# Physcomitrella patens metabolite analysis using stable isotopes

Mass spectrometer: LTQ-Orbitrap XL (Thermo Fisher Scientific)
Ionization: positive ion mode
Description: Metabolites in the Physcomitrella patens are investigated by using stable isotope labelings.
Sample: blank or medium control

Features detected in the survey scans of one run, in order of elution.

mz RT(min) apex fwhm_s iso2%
451.194 56.70 5.4e3 24 -
425.251 56.70 5.2e3 27 -
397.183 56.75 1.5e4 33 -
504.833 56.75 1.4e4 19 -
459.220 56.75 1.4e4 30 -
539.283 56.75 1.2e4 33 -
453.210 56.75 1.2e4 35 -
399.199 56.75 1.1e4 41 -
945.199 56.75 8.9e3 24 -
614.143 56.75 8.3e3 14 -
409.183 56.75 6.6e3 35 -
533.257 56.75 5.4e3 33 -
713.473 56.79 1.4e4 14 -
465.806 56.84 1.6e4 11 -
188.658 56.87 1.5e4 6 -
359.911 56.87 1.5e4 6 -
188.662 56.87 9.7e3 6 -
284.911 56.90 1.4e4 8 -
